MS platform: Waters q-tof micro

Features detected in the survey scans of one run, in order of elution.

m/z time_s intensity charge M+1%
132.077 33 6.6e3 - -
258.110 33 4.4e3 - -
261.089 33 1.7e3 - -
118.087 33 6.8e3 - -
280.092 33 3.8e3 - -
241.155 34 3.5e3 1 13
140.068 34 1.5e3 - -
122.072 34 7.5e3 - -
144.048 34 3.1e3 1 17
187.096 34 1.8e3 - -
156.042 34 1.4e3 - -
232.155 34 6.4e3 1 14
146.118 34 2.5e3 - -
131.119 34 1.6e3 - -
162.113 34 4.4e3 1 9
265.115 34 2.1e3 - -
283.175 34 1.7e3 - -
261.132 34 1.6e3 - -
217.105 34 1.5e3 - -
239.149 34 1.5e3 - -
321.132 34 1.4e3 - -
327.203 34 1.4e3 - -
116.071 34 9.8e3 - -
260.186 34 2.6e3 1 22
296.066 34 2.2e3 - -
160.035 34 2.0e3 - -
277.104 34 1.6e3 - -
136.062 34 1.5e3 - -
133.086 34 1.4e3 - -
202.181 35 4.2e3 1 13
152.071 35 2.1e3 - -
130.160 35 1.7e3 - -
132.102 35 1.6e3 - -
130.086 35 1.4e3 - -
585.376 36 3.0e3 1 27
188.071 36 1.3e3 - -
243.183 37 4.4e3 - -
120.081 37 4.0e3 - -
485.359 37 8.3e3 1 28
302.196 37 3.0e3 - -
193.138 37 2.9e3 2 24
243.683 38 1.4e3 - -
186.222 38 4.3e3 - -
250.176 39 2.0e3 - -
707.247 39 1.5e3 - -
425.138 41 1.6e3 1 25
119.086 41 1.5e3 - -
471.305 41 5.2e3 1 22
415.213 41 4.5e3 1 32
460.269 42 1.7e3 - -
768.535 42 1.6e3 1 30
395.123 44 1.5e3 1 38
343.297 45 2.0e3 - -
381.251 45 1.6e3 - -
365.277 45 1.4e3 - -
240.232 45 2.8e3 1 28
280.138 46 2.3e3 - -
301.286 47 2.2e3 1 28
200.238 47 2.2e3 - -
550.279 47 2.4e3 1 42
435.296 47 6.5e3 1 21
452.323 48 1.1e4 1 25
317.197 48 7.0e3 1 20
505.224 48 5.1e3 1 34
457.280 48 1.8e3 - -
480.352 48 1.7e3 - -
457.273 48 1.4e3 1 24
351.246 50 1.7e3 - -
214.253 50 6.2e3 1 14
543.178 51 1.5e3 - -
274.275 51 1.9e3 1 31
653.301 51 1.0e4 - -
711.353 51 6.7e3 1 42
363.312 51 1.6e3 - -
697.339 51 3.4e3 - -
676.286 51 2.1e3 1 16
526.880 51 2.1e3 - -
230.248 51 1.9e3 1 15
424.365 51 1.8e3 - -
698.356 51 1.0e4 1 43
526.361 51 4.6e3 2 68
468.389 51 3.7e3 1 41
512.418 51 3.4e3 1 29
407.336 51 1.4e3 - -
692.260 52 6.9e3 1 33
654.304 52 3.4e3 1 28
675.283 52 5.0e3 - -
600.470 52 1.4e3 - -
556.444 52 1.8e3 1 47
372.311 52 2.1e3 1 26
268.263 54 1.7e3 - -
301.142 54 4.3e3 1 17
398.328 55 9.0e3 - -
448.342 56 2.8e3 1 30
399.331 56 2.4e3 - -
534.286 56 3.4e3 1 32
369.171 56 2.1e3 1 26
489.227 56 1.0e4 1 29
228.269 57 5.9e3 1 17
494.324 57 3.2e3 - -
